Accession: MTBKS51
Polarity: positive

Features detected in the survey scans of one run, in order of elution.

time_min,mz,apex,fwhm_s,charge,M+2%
15.69,453.408,7.3e1,4,-,-
15.69,514.418,6.1e1,15,-,-
15.69,663.644,5.8e1,11,-,-
15.69,527.403,5.5e1,3,-,-
15.69,394.331,5.1e1,5,-,-
15.69,619.433,4.5e1,8,-,-
15.69,683.591,3.9e1,3,-,-
15.70,598.502,1.2e2,15,-,-
15.70,541.535,9.3e1,22,-,-
15.70,638.631,9.0e1,8,-,-
15.70,557.449,7.9e1,5,-,-
15.70,623.610,6.6e1,13,-,-
15.70,472.471,5.5e1,5,-,-
15.70,689.652,3.4e1,4,-,-
15.71,243.883,1.1e2,11,-,-
15.71,513.503,8.2e1,15,-,-
15.71,647.598,6.7e1,8,-,-
15.71,555.445,6.2e1,5,-,-
15.71,556.570,5.7e1,7,-,-
15.71,371.270,4.8e1,13,-,-
15.72,571.460,1.1e2,4,-,-
15.72,642.554,1.1e2,8,-,-
15.72,505.438,9.7e1,5,-,-
15.72,656.559,8.1e1,4,-,-
15.72,760.543,3.6e1,6,-,-
15.72,420.346,3.4e1,4,-,-
15.73,542.431,1.2e2,4,-,-
15.73,593.565,1.1e2,37,-,-
15.73,545.465,9.7e1,13,-,-
15.73,599.505,8.5e1,6,-,-
15.73,555.547,8.5e1,10,-,-
15.73,451.378,8.2e1,3,-,-
15.73,640.547,7.2e1,7,-,-
15.73,433.333,5.9e1,4,-,-
15.73,282.279,5.3e1,8,-,-
15.74,589.533,1.1e2,18,-,-
15.74,624.622,9.2e1,7,-,-
15.74,595.573,8.8e1,11,-,-
15.74,456.438,7.6e1,7,-,-
15.74,448.372,7.1e1,9,-,-
15.74,660.473,5.4e1,8,-,-
15.74,457.341,5.1e1,9,-,-
15.74,377.294,4.9e1,7,-,-
15.75,497.472,1.4e2,17,-,-
15.75,628.538,1.3e2,5,-,-
15.75,660.619,1.0e2,29,-,-
15.75,487.373,9.2e1,12,-,-
15.75,678.642,8.7e1,6,-,-
15.75,447.346,7.8e1,9,-,-
15.75,657.572,6.5e1,5,-,-
15.75,461.372,6.2e1,11,-,-
15.75,554.429,5.7e1,4,-,-
15.75,700.645,4.7e1,10,-,-
15.75,217.104,4.7e1,32,-,-
15.75,707.479,4.2e1,5,-,-
15.75,472.369,4.2e1,5,-,-
15.75,710.626,3.9e1,4,-,-
15.75,115.964,3.6e1,9,-,-
15.75,481.430,9.9e1,7,-,-
15.75,436.374,8.2e1,12,-,-
15.75,459.340,7.6e1,4,-,-
15.75,408.351,7.4e1,15,-,-
15.75,468.371,7.2e1,5,-,-
15.75,499.488,7.2e1,13,-,-
15.75,421.339,6.4e1,7,-,-
15.75,394.339,6.3e1,8,-,-
15.75,570.581,4.9e1,5,-,-
15.76,452.401,1.4e2,8,-,-
15.76,511.490,1.4e2,4,-,-
15.76,542.440,1.4e2,5,-,-
15.76,465.403,9.1e1,4,-,-
15.76,477.406,8.2e1,6,-,-
15.76,613.516,7.5e1,14,-,-
15.76,473.361,6.9e1,7,-,-
15.76,485.474,5.4e1,20,-,-
15.76,575.393,4.4e1,7,-,-
15.76,393.313,3.8e1,5,-,-
15.76,595.462,3.6e1,4,-,-
15.77,454.361,1.2e2,5,-,-
15.77,648.620,1.1e2,16,-,-
15.77,423.343,1.0e2,8,-,-
15.77,475.386,9.2e1,21,-,-
15.77,631.578,8.7e1,4,-,-
15.77,670.585,8.6e1,10,-,-
15.77,488.408,7.9e1,7,-,-
15.77,672.616,7.2e1,14,1,-
15.77,433.338,6.9e1,4,-,-
15.77,419.319,5.4e1,17,-,-
15.77,460.365,5.3e1,6,-,-
15.77,630.457,4.3e1,8,-,-
15.78,547.482,1.3e2,27,-,-
15.78,636.614,1.3e2,6,1,-
15.78,397.209,1.1e2,4,-,-
15.78,702.514,1.1e2,23,-,-
15.78,483.452,1.0e2,18,-,-
15.78,479.421,1.0e2,22,-,-
15.78,660.607,9.7e1,3,-,-
15.78,559.480,9.5e1,18,-,-
15.78,676.637,8.7e1,16,-,-
15.78,609.583,8.2e1,5,-,-
15.78,425.368,8.0e1,9,-,-
15.78,621.599,7.9e1,4,-,-
15.78,616.448,7.4e1,7,-,-
15.78,645.578,6.9e1,6,-,-
15.78,540.421,6.9e1,5,-,-
15.78,474.394,6.6e1,5,-,-
15.78,569.448,6.3e1,7,-,-
15.78,514.517,6.3e1,7,-,-
15.78,397.334,5.4e1,8,-,-
15.78,494.790,4.9e1,5,-,-
15.78,704.678,4.5e1,5,-,-
15.78,406.332,4.4e1,10,-,-
15.79,529.414,1.2e2,8,-,-
15.79,454.422,1.1e2,4,-,-
15.79,587.512,1.0e2,23,-,-
15.79,601.512,9.7e1,11,-,-
15.79,633.585,8.4e1,11,-,-
15.79,425.362,7.5e1,10,-,-
15.79,678.650,6.8e1,8,-,-
15.79,515.422,5.7e1,5,-,-
15.79,704.517,4.7e1,8,-,-
15.79,598.603,4.5e1,5,-,-
15.79,354.186,4.3e1,4,-,-
15.79,368.299,4.2e1,4,-,-
15.79,431.323,3.7e1,4,-,-
15.80,408.917,1.4e2,4,1,-
15.80,644.587,1.1e2,26,-,-
15.80,624.618,1.0e2,11,-,-
15.80,502.417,9.3e1,10,-,-
15.80,335.270,9.1e1,4,-,-
15.80,451.384,7.3e1,5,-,-
15.80,439.386,7.0e1,12,-,-
15.80,661.623,5.9e1,6,-,-
15.80,396.214,5.1e1,6,-,-
15.80,458.357,4.0e1,5,-,-
15.80,695.559,3.9e1,5,-,-
15.80,706.684,3.8e1,5,-,-
15.80,432.342,3.7e1,12,-,-
15.80,533.468,1.2e2,24,-,-
15.80,424.361,1.2e2,20,-,-
15.80,438.374,1.2e2,4,-,-
15.80,619.570,9.4e1,9,-,-
15.80,435.355,8.7e1,4,-,-
15.80,453.396,8.5e1,13,-,-
15.80,641.554,5.7e1,6,-,-
15.80,365.283,5.1e1,11,-,-
15.80,322.288,4.2e1,10,-,-
15.81,406.922,1.3e2,10,-,-
15.81,628.555,1.1e2,7,-,-
15.81,481.438,9.7e1,13,-,-
15.81,505.432,9.4e1,4,-,-
15.81,456.444,8.4e1,13,-,-
15.81,379.296,8.4e1,24,-,-
15.81,582.473,8.4e1,8,-,-
15.81,585.489,8.3e1,4,-,-
15.81,663.632,7.1e1,11,-,-
15.81,457.332,6.1e1,8,-,-
15.81,427.377,5.9e1,4,-,-
15.81,679.665,4.6e1,2,-,-
15.82,542.435,1.3e2,4,-,-
15.82,511.485,1.3e2,33,-,-
15.82,517.431,9.8e1,18,-,-
15.82,582.458,7.7e1,5,-,-
15.82,688.641,7.4e1,8,-,-
15.82,629.550,7.3e1,8,-,-
15.82,541.420,5.9e1,4,-,-
15.82,489.313,4.5e1,7,-,-
15.82,685.611,4.0e1,9,-,-
15.82,351.263,3.6e1,3,-,-
15.83,598.520,1.3e2,3,-,-
15.83,491.418,9.3e1,28,-,-
15.83,640.560,9.1e1,6,-,-
15.83,512.389,8.6e1,6,-,-
15.83,542.551,6.4e1,4,-,-
15.83,473.351,6.3e1,4,-,-
15.83,790.564,5.7e1,17,-,-
15.83,420.342,3.9e1,7,-,-
15.84,646.596,1.3e2,4,-,-
15.84,410.920,8.6e1,10,-,-
15.84,503.419,8.4e1,7,-,-
15.84,595.578,8.1e1,6,-,-
15.84,437.369,7.6e1,7,-,-
15.84,652.652,6.3e1,10,-,-
15.84,486.490,6.0e1,11,-,-
15.84,644.470,5.2e1,5,-,-
15.84,702.665,4.9e1,9,-,-
15.84,688.496,4.8e1,5,-,-
15.84,678.225,4.7e1,13,-,-
15.85,575.518,1.2e2,5,-,-
15.85,662.625,1.0e2,11,-,-
15.85,366.311,9.3e1,35,-,-
15.85,436.369,9.2e1,15,-,-
15.85,543.446,9.0e1,13,-,-
15.85,462.389,8.1e1,38,-,-
15.85,433.342,7.9e1,9,-,-
15.85,410.912,7.1e1,4,-,-
15.85,825.517,5.5e1,5,-,-
15.85,680.673,4.4e1,8,-,-
15.85,102.093,4.0e1,4,-,-
15.86,612.526,1.4e2,4,-,-
15.86,445.315,1.3e2,14,-,-
15.86,656.551,1.2e2,3,-,-
15.86,824.527,9.6e1,6,-,-
15.86,517.425,9.2e1,7,-,-
15.86,599.490,9.0e1,5,-,-
15.86,488.395,8.8e1,12,-,-
15.86,664.646,8.7e1,7,1,-
15.86,421.345,7.4e1,8,-,-
15.86,456.436,7.1e1,13,-,-
15.86,469.441,6.8e1,8,-,-
15.86,474.385,6.7e1,5,-,-
15.86,500.403,6.3e1,9,-,-
15.86,313.233,5.3e1,11,-,-
15.86,639.641,4.3e1,5,-,-
15.86,413.367,3.6e1,5,-,-
15.86,561.499,1.3e2,15,-,-
15.86,648.620,1.3e2,7,-,-
15.86,141.984,8.4e1,21,-,-
15.86,557.459,8.3e1,6,-,-
15.86,439.379,8.2e1,7,-,-
15.86,688.649,8.0e1,9,-,-
15.86,703.512,7.2e1,7,-,-
15.86,399.292,7.1e1,8,-,-
15.86,542.545,6.3e1,6,-,-
15.86,471.350,5.7e1,4,-,-
15.86,442.430,5.5e1,4,-,-
15.86,389.279,3.7e1,7,-,-
15.87,530.448,1.2e2,14,-,-
15.87,493.437,1.1e2,12,-,-
15.87,505.440,1.0e2,8,-,-
15.87,423.339,9.8e1,4,-,-
15.87,477.403,9.7e1,9,-,-
15.87,649.609,8.3e1,8,-,-
15.87,433.334,7.3e1,3,-,-
15.87,461.366,7.1e1,10,-,-
15.87,380.202,6.0e1,8,-,-
15.87,583.576,5.9e1,8,-,-
15.87,655.542,5.4e1,6,-,-
15.87,581.455,4.3e1,4,-,-
15.88,571.456,1.2e2,14,-,-
15.88,459.346,8.3e1,7,-,-
15.88,468.369,8.0e1,5,-,-
15.88,652.642,7.9e1,6,-,-
15.88,500.497,5.6e1,5,-,-
15.88,682.598,5.4e1,5,-,-
15.88,702.651,5.2e1,3,-,-
15.88,675.645,4.6e1,6,-,-
15.89,513.503,9.5e1,9,-,-
15.89,411.348,8.6e1,36,-,-
15.89,553.399,8.6e1,12,-,-
15.89,379.300,8.4e1,3,-,-
15.89,658.607,7.6e1,20,-,-
15.89,422.362,7.4e1,19,-,-
15.89,623.611,7.2e1,3,-,-
15.89,391.274,6.8e1,4,-,-
15.89,394.335,5.8e1,8,-,-
15.89,444.344,5.4e1,4,-,-
15.89,428.401,4.5e1,5,-,-
15.89,686.503,4.4e1,4,-,-
15.89,431.325,3.8e1,5,-,-
15.89,688.483,3.5e1,6,-,-
15.90,561.494,1.3e2,4,-,-
15.90,478.421,1.3e2,22,-,-
15.90,465.387,1.1e2,5,-,-
15.90,601.527,1.0e2,5,-,-
15.90,527.410,9.4e1,5,-,-
15.90,746.539,8.9e1,35,-,-
15.90,501.399,7.5e1,9,-,-
15.90,149.024,5.8e1,35,-,-
15.90,630.459,5.5e1,4,-,-
15.90,282.277,4.8e1,4,-,-
15.90,494.801,3.4e1,4,-,-
15.91,638.633,9.4e1,3,-,-
15.91,617.564,9.1e1,6,-,-
15.91,182.964,8.5e1,23,-,-
15.91,223.987,8.2e1,22,-,-
15.91,363.264,8.1e1,6,-,-
15.91,434.356,6.5e1,7,-,-
15.91,661.622,6.3e1,8,-,-
15.91,514.522,5.4e1,4,-,-
15.91,707.473,4.9e1,6,-,-
15.91,577.377,4.5e1,5,-,-
15.91,530.440,1.1e2,4,-,-
15.91,543.432,9.8e1,11,-,-
15.91,637.610,8.6e1,8,-,-
15.91,435.358,8.4e1,10,-,-
15.91,443.326,8.3e1,23,-,-
15.91,668.598,7.7e1,6,-,-
15.91,654.582,7.4e1,6,-,-
15.91,643.556,7.2e1,7,-,-
15.91,528.528,6.2e1,7,-,-
15.91,499.496,5.9e1,5,-,-
15.91,704.658,5.9e1,4,-,-
15.91,686.634,5.7e1,3,-,-
15.91,542.552,5.4e1,3,-,-
15.91,710.607,4.9e1,4,-,-
15.91,142.990,4.6e1,7,-,-
15.91,1118.356,4.3e1,4,-,-
15.91,402.289,4.1e1,17,-,-
15.91,751.492,3.8e1,6,-,-
15.91,718.695,3.7e1,6,-,-
15.92,584.484,1.3e2,9,-,-
15.92,452.394,1.2e2,6,-,-
15.92,423.346,1.1e2,6,-,-
15.92,460.369,6.3e1,7,-,-
15.92,637.624,6.2e1,7,-,-
15.92,511.381,5.1e1,5,-,-
15.92,384.335,4.8e1,4,-,-
15.93,454.370,1.3e2,4,-,-
15.93,593.556,1.2e2,16,-,-
15.93,610.604,1.2e2,16,-,-
15.93,467.416,1.0e2,21,-,-
15.93,425.367,8.3e1,3,-,-
15.93,616.445,8.0e1,7,-,-
15.93,472.468,4.5e1,7,-,-
15.93,747.536,4.2e1,11,-,-
15.93,681.561,4.1e1,5,-,-
15.93,625.515,3.9e1,3,-,-
15.94,495.456,1.1e2,6,-,-
15.94,503.413,8.5e1,14,-,-
15.94,499.383,7.6e1,14,-,-
15.94,651.634,6.2e1,5,-,-
15.94,291.249,5.9e1,11,-,-
15.94,409.347,5.6e1,9,-,-
15.94,808.522,4.3e1,7,-,-
15.95,636.614,1.3e2,12,-,-
15.95,642.559,1.2e2,10,-,-
15.95,519.446,1.1e2,16,-,-
15.95,674.627,9.8e1,27,-,-
15.95,664.644,9.3e1,10,-,-
15.95,599.509,8.5e1,5,-,-
15.95,596.499,8.2e1,4,-,-
15.95,678.655,6.7e1,3,-,-
15.95,556.562,6.4e1,14,-,-
15.95,661.456,4.1e1,6,-,-
15.95,349.279,3.9e1,5,-,-
15.95,653.660,3.5e1,4,-,-
15.96,452.401,1.2e2,7,-,-
15.96,658.486,1.1e2,4,-,-
15.96,497.464,1.1e2,14,-,-
15.96,662.636,9.9e1,9,-,-
15.96,479.417,9.6e1,8,-,-
15.96,619.424,6.3e1,5,-,-
15.96,788.576,3.6e1,3,-,-
15.96,691.663,3.5e1,4,-,-
15.97,437.361,1.0e2,6,-,-
15.97,555.555,9.0e1,5,-,-
15.97,391.284,7.4e1,6,-,-
15.97,639.619,6.5e1,9,-,-
15.97,408.923,5.2e1,3,-,-
15.97,500.501,5.0e1,17,-,-
15.97,407.327,4.7e1,6,-,-
15.97,217.102,4.6e1,5,-,-
15.97,581.567,1.2e2,9,-,-
15.97,476.407,9.7e1,52,-,-
15.97,541.538,9.1e1,22,-,-
15.97,517.434,8.3e1,7,-,-
15.97,446.344,6.4e1,7,-,-
15.97,644.456,6.3e1,3,-,-
15.97,625.622,5.5e1,11,-,-
15.97,371.273,4.9e1,5,-,-
15.97,525.380,4.8e1,4,-,-
15.97,610.166,4.6e1,4,-,-
15.97,398.362,3.7e1,6,-,-
15.98,542.428,1.4e2,13,-,-
15.98,396.328,1.3e2,21,-,-
15.98,607.570,1.2e2,21,-,-
15.98,485.371,1.0e2,38,-,-
15.98,622.256,8.0e1,4,-,-
15.98,409.350,6.5e1,3,-,-
15.98,598.608,5.4e1,9,-,-
15.98,773.516,5.3e1,6,-,-
15.98,103.957,4.4e1,41,-,-
15.99,623.270,1.4e2,7,1,-
15.99,596.586,1.4e2,6,-,-
15.99,656.561,1.3e2,9,-,-
15.99,493.436,1.1e2,18,-,-
15.99,447.351,9.8e1,19,-,-
15.99,505.432,9.7e1,5,-,-
15.99,599.499,9.4e1,5,-,-
15.99,449.367,9.0e1,21,-,-
15.99,487.367,8.8e1,9,-,-
15.99,527.412,7.9e1,3,-,-
15.99,513.497,7.2e1,5,-,-
15.99,421.337,7.1e1,12,-,-
15.99,659.489,7.0e1,18,-,-
15.99,408.347,6.3e1,4,-,-
16.00,630.572,1.4e2,53,-,-
16.00,507.454,1.4e2,81,-,-
16.00,612.506,1.2e2,6,-,-
16.00,624.607,1.1e2,3,-,-
16.00,569.567,8.2e1,6,-,-
16.00,542.542,7.6e1,9,-,-
16.00,352.304,4.8e1,5,-,-
16.00,458.352,4.6e1,6,-,-
16.00,584.585,4.3e1,4,-,-
16.00,395.208,4.1e1,3,-,-
16.00,760.564,3.9e1,6,-,-
16.00,322.287,3.8e1,7,-,-
16.00,375.271,3.5e1,4,-,-
